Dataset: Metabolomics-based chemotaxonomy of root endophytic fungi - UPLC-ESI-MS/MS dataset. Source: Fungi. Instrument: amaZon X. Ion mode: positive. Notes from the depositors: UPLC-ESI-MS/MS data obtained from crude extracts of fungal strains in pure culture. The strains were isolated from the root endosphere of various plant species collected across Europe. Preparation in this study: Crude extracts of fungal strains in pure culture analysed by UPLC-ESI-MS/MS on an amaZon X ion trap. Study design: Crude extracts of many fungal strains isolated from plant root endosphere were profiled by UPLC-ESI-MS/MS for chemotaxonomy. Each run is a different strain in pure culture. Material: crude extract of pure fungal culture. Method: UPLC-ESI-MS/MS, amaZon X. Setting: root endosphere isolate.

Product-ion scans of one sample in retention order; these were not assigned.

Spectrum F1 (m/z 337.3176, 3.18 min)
205.083 100
267.046 92
189.021 75
249.064 31
231.031 28
143.085 25
206.070 20
221.098 20
268.055 10
190.078 7
238.105 5
115.094 5
203.091 4
144.070 4
249.979 4
222.063 4
232.056 3

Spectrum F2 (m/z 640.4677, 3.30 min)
196.118 100
214.123 28
427.208 24
527.227 20
599.075 12
445.193 11
577.909 11
576.244 10
620.824 9
428.194 9
622.760 8
591.303 8
366.116 8
197.038 7
621.866 7
506.907 7
603.205 7
621.025 7

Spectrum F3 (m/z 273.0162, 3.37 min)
256.105 100
255.055 92
143.925 76
238.916 51
253.901 48
234.938 44
227.073 40
149.147 36
254.872 31
253.095 31
245.990 27
245.023 23
198.959 22
239.975 22
237.053 22
243.772 19
254.219 19
210.928 18

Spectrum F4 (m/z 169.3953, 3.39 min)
149.981 100
107.200 76
126.928 49
128.053 45

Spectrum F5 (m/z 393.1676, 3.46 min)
300.061 100
375.065 40
216.094 36
361.070 29
301.035 19
343.076 8
376.104 6
333.078 6
217.061 4
362.064 4
268.151 3

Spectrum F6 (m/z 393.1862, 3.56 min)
300.053 100
376.117 54
375.109 48
374.044 34
216.090 30
361.085 26
356.012 25
301.159 20
268.161 14
150.037 14
362.890 13
347.101 12
166.991 10
378.272 10
267.194 10
347.910 9
333.097 9
350.112 8

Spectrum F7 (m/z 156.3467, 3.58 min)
137.147 100
142.178 31
138.146 16
115.979 7
114.009 5
136.864 5

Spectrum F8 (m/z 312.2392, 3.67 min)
177.028 100
145.087 61
188.036 54
189.088 7
178.026 5
146.106 4
176.068 3
117.062 3
294.036 3
175.072 3

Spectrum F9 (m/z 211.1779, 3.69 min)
183.133 100
194.059 69
170.179 45
192.067 37
167.080 33
191.174 32
127.037 30
163.209 29
190.961 22
145.959 20
166.053 18
184.053 17
168.808 16
181.080 16
100.050 14
193.244 14
133.022 11
167.202 7

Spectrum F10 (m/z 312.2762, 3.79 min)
177.037 100
145.036 69
188.021 51
293.157 22
295.142 14
189.115 13
251.099 11
175.006 10
156.991 9
117.101 8
231.928 8
214.240 8
266.044 8
206.084 7
249.012 7
255.110 6
275.178 6
294.087 6

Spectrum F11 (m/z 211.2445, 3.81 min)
170.143 100
182.999 60
193.935 49
160.142 44
191.053 29
163.834 28
167.959 22
155.022 13
183.141 10
191.774 10
169.022 10
173.022 8
133.115 7
127.021 6
166.957 6
150.111 4
166.016 4

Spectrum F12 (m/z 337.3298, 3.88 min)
205.088 100
267.040 79
189.022 65
249.051 35
143.034 29
231.102 24
221.090 14
206.093 13
268.098 9
189.991 6
250.053 5
203.109 5
319.139 4

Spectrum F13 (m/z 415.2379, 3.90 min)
133.081 100
371.061 81
396.090 73
397.058 67
327.122 37
177.074 35
309.054 32
221.095 27
398.079 26
283.231 24
399.062 22
372.067 20
369.925 19
390.773 17
359.272 17
385.098 17
366.991 16
306.998 15

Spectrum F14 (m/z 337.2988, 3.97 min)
205.061 100
267.047 88
189.044 84
249.043 37
143.055 34
231.060 25
206.095 19
221.099 13
268.055 11
190.074 9
115.083 5
232.078 4
203.101 4
319.159 3
318.060 3

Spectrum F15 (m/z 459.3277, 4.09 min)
177.070 100
441.167 65
442.118 56
402.067 55
415.219 44
371.140 38
133.093 38
338.112 38
307.993 36
326.986 31
286.073 29
265.111 23
430.526 19
425.114 19
440.066 18
419.040 18
259.059 18
309.080 18

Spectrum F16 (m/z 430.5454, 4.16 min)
412.256 100
398.243 80
216.031 76
413.214 76
234.236 67
384.100 47
415.155 46
310.158 46
399.152 44
331.977 40
412.428 38
184.069 35
267.206 35
414.143 33
198.131 31
157.126 28
266.947 28
411.109 27

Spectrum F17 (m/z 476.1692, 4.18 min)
459.233 100
460.241 23
413.112 18
338.140 12
458.070 9
404.741 9
253.952 7
429.942 7
371.006 6
415.109 6
431.883 6
451.378 5
414.018 5
353.055 4
458.857 4
466.790 4
295.008 4
427.086 4

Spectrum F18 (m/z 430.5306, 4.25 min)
310.127 100
299.995 78
216.094 71
415.124 66
411.978 55
184.121 48
412.951 43
384.160 41
332.046 39
403.160 38
402.055 35
389.997 32
366.051 32
415.285 28
395.272 26
412.231 25
393.015 25
411.224 24

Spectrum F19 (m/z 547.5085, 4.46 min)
484.012 100
528.179 61
485.004 59
501.044 57
459.765 51
527.964 51
528.705 50
449.848 45
503.204 42
529.929 39
361.147 37
531.103 37
510.131 36
524.824 36
283.033 35
340.186 35
446.862 34
449.005 31

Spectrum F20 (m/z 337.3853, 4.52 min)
205.075 100
189.044 75
267.034 75
249.051 28
143.060 19
231.011 18
221.088 16
206.102 13
268.063 10
250.082 6
190.013 6
203.070 5
115.050 4
232.041 4
320.127 4
222.077 4
193.123 3

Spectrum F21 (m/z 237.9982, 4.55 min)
206.027 100
219.164 86
192.060 39
201.131 27
159.084 15
191.057 14
193.024 9
135.168 9
196.080 8
151.108 8
118.016 6
121.064 6
202.166 6
218.105 5
221.012 5
123.064 5
220.144 4
168.087 4

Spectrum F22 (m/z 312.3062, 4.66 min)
145.026 100
177.052 71
218.014 32
194.998 31
188.097 28
162.060 18
293.104 18
143.094 15
295.043 13
117.113 13
268.065 12
192.071 11
178.015 9
294.092 9
255.037 9
267.025 9
297.050 8
137.103 8

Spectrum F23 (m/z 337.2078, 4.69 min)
205.070 100
267.075 73
189.056 68
249.035 32
231.032 21
143.072 20
221.054 11
290.011 10
206.101 9
319.068 8
318.042 6
203.075 5
115.140 4
190.055 4
291.036 4
268.073 3

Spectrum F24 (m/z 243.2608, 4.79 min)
172.024 100
216.016 86
200.073 65
239.907 30
225.125 20
197.924 20
224.067 14
174.022 13
161.957 11
230.959 10
201.022 9
182.115 9
186.070 8
235.741 7
221.008 7
218.129 7
183.928 7
222.958 4

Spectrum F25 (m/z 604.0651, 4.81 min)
361.947 100
363.962 32
362.960 18
542.132 12
540.195 9
541.029 8
569.207 6
595.397 6
586.096 5
361.036 4
537.995 4
349.037 4
418.335 4
587.128 4
565.129 4
309.199 4
335.951 4
417.746 4

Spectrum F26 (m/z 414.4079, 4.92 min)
250.965 100
251.949 15
371.031 12
384.038 7

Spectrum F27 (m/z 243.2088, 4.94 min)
168.059 100
186.060 98
170.120 13
169.066 10
187.088 9
224.146 9
188.052 7
226.171 6
205.053 5
225.089 3
215.991 3

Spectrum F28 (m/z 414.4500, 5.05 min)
250.964 100
251.983 15
371.046 11
236.025 9
383.942 4
353.049 4

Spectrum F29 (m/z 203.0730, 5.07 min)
159.133 100
145.133 41
178.941 40
133.155 40
119.114 38
105.101 29
121.089 26
173.070 22
161.145 21
170.004 19
160.002 16
182.995 14
147.195 14
128.935 12
130.085 11
193.210 10
148.084 9
175.023 8

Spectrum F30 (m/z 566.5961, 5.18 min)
548.184 100
530.192 71
549.151 32
531.219 29
513.204 20
548.648 19
547.330 12
292.069 12
512.058 11
293.084 10
514.197 10
511.719 8
512.242 7
532.226 7
550.285 6
530.825 6
530.514 5
275.088 4

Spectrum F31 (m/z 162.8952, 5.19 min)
119.125 100
107.123 59
105.105 14
120.081 13
122.058 6
108.053 3

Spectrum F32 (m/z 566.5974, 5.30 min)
548.190 100
530.213 88
531.168 29
549.175 29
512.165 21
548.680 18
532.158 14
547.293 13
292.098 11
529.232 9
513.232 9
530.725 9
529.495 8
274.083 7
550.269 6
514.106 6
512.774 5
310.115 5

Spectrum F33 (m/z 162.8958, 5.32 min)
119.117 100
121.126 30
108.047 6
105.008 4

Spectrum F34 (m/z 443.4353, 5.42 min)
425.223 100
426.242 17
205.053 11
427.212 4

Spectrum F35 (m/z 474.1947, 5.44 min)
378.112 100
310.105 51
379.067 21
354.113 17
252.014 14
336.104 11
366.056 11
294.080 9
292.063 9
384.086 8
311.107 8
414.095 8
457.105 5
312.085 5
355.149 4
293.079 4
322.078 4
385.097 4

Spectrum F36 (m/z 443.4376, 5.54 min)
425.210 100
426.210 26
408.092 15
427.134 12
201.197 10
424.301 10
423.981 8
310.076 6
384.150 6
205.070 5
407.196 4
379.086 4
316.316 3
219.073 3
275.045 3
290.054 3
406.250 3
415.083 3

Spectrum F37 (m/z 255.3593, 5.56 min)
123.152 100
188.086 35
124.156 13
201.084 8
219.772 7
154.114 6
238.241 5
146.022 4
237.141 4
203.178 4
125.085 3
130.085 3

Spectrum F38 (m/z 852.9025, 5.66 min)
707.393 100
706.408 78
708.440 51
398.323 29
852.903 19
399.296 19
400.366 8
561.360 6

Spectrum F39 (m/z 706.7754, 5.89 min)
560.332 100
561.337 71
398.352 45
704.447 29
399.286 16
562.302 13
687.947 10
695.982 9
670.020 6
644.109 5
669.080 5
660.057 5
400.383 5
643.237 4
642.140 4
641.868 4
643.029 4
563.365 4

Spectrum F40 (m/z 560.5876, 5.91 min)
398.259 100
544.188 85
543.127 78
525.090 62
399.331 61
542.180 34
542.650 26
294.037 26
526.199 26
541.268 25
291.964 24
380.260 22
310.198 19
312.980 18
435.172 17
290.036 16
486.104 15
484.024 15

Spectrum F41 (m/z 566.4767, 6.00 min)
464.221 100
508.190 35
465.198 26
509.177 10
466.150 5

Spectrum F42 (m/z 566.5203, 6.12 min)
464.222 100
490.184 78
508.203 56
548.183 43
465.202 35
491.202 25
509.153 17
549.254 13
530.214 10
310.113 9
294.144 8
329.093 8
292.038 6
311.095 6
547.151 6
489.215 5
414.195 5
463.232 5

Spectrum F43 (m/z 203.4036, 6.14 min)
161.121 100
133.126 88
147.121 55
119.160 48
175.111 21
178.896 12
186.854 8
105.104 6
160.077 6
179.835 4
176.120 4
182.897 4
135.101 3

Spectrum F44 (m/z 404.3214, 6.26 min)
386.266 100
384.287 73
368.313 69
385.268 47
324.327 31
366.232 21
272.214 20
350.331 18
387.285 14
336.031 12
371.044 11
367.260 10
369.298 8
310.198 6
298.177 5
254.172 5
342.242 4
316.100 3

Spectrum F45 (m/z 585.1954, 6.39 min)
525.238 100
526.242 29
523.201 20
423.270 17
353.149 17
566.195 15
567.159 13
524.287 11
567.996 9
354.175 7
365.039 6
355.286 6
437.221 5
527.079 5
477.079 5
576.575 5
562.838 5
530.330 4

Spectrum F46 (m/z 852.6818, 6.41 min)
706.432 100
850.570 91
707.419 82
690.288 59
398.344 42
708.389 32
691.233 26
399.365 20
817.868 14
688.270 12
452.081 10
832.961 10
833.997 10
832.246 9
796.616 9
722.532 8
833.234 8
528.322 8

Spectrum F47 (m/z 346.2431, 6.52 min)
310.302 100
328.277 58
311.285 23
292.283 22
272.273 16
326.302 15
329.312 11
254.294 9
293.267 8
284.353 5
308.303 4
273.229 4

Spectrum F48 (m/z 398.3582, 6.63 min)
396.319 100
157.070 71
327.290 70
382.248 59
383.243 44
253.099 41
159.140 32
380.331 27
126.144 27
145.087 23
197.140 20
142.091 17
254.077 17
171.156 15
131.083 14
133.112 13
143.114 12
183.166 11

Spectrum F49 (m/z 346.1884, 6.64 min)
310.294 100
328.310 68
272.213 18
326.316 18
292.280 17
254.253 9
311.386 8
266.296 6
284.268 5
327.319 4

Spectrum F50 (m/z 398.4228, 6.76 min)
214.036 100
219.106 27
382.319 23
157.099 20
253.145 19
331.031 17
379.254 15
327.206 14
201.188 13
381.141 13
159.145 10
197.113 9
332.070 8
380.108 7
215.030 6
140.125 6
255.209 6
383.317 5

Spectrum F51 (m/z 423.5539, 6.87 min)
203.040 100
405.171 48
406.355 37
404.134 24
407.254 20
261.061 13
380.306 13
377.236 12
283.144 10
387.125 9
296.106 8
204.079 8
327.189 8
273.121 7
405.805 7
289.237 6
271.135 6
363.146 6

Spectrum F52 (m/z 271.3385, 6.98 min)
253.042 100
251.103 78
101.003 77
252.100 60
239.900 54
254.872 52
254.241 52
228.147 47
245.016 45
253.287 40
193.977 38
225.022 37
125.116 34
104.928 33
164.115 32
234.241 28
257.084 27
213.178 23

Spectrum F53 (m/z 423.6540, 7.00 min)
405.214 100
203.047 62
406.200 56
404.285 43
365.301 32
407.219 22
387.252 22
403.998 21
283.164 16
307.123 15
379.320 15
389.087 14
388.372 13
350.205 10
381.207 10
352.203 10
380.131 10
394.239 10

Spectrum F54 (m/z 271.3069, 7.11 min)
252.182 100
254.056 81
186.103 69
143.126 68
145.076 54
228.183 46
210.178 40
243.906 39
248.959 34
169.020 32
253.106 27
227.031 27
255.273 26
159.053 24
267.209 21
211.056 20
139.115 20
236.084 19

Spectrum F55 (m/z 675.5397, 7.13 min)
631.305 100
657.304 98
658.333 44
632.303 38
585.344 20
647.349 18
629.231 15
613.281 13
633.303 13
639.255 13
586.290 12
659.263 10
609.939 9
614.369 8
648.258 8
415.273 8
629.782 6
638.148 6

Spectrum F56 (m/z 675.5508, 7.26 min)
631.326 100
657.307 97
632.296 43
658.284 33
585.303 23
629.394 19
613.284 16
647.364 16
633.290 10
630.357 9
586.298 9
639.359 7
648.286 7
659.210 7
603.333 6
528.222 5
614.215 4
656.224 4

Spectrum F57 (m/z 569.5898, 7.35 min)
509.276 100
510.263 26
353.171 13
511.218 7
354.077 3

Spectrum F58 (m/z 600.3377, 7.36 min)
368.054 100
352.070 56
436.081 56
437.134 21
369.060 17
350.033 13
271.092 10
504.125 8
540.144 7
411.111 6
541.126 6
531.978 6
305.005 5
353.174 4
352.959 4
295.966 4
450.172 4
472.113 4

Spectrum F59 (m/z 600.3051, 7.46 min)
368.073 100
436.112 72
352.085 42
369.069 20
437.119 19
353.113 9
580.335 9
541.111 8
305.037 8
532.080 6
349.958 6
387.000 6
410.099 5
582.889 5
411.050 5
540.113 5
241.082 5
581.108 4

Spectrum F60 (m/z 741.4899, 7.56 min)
468.117 100
469.141 36
486.054 23
591.001 21
531.390 15
697.093 14
591.432 13
487.099 12
534.704 12
532.505 12
495.069 10
512.133 10
531.983 9
513.135 9
592.474 8
537.346 8
535.426 8
535.084 8
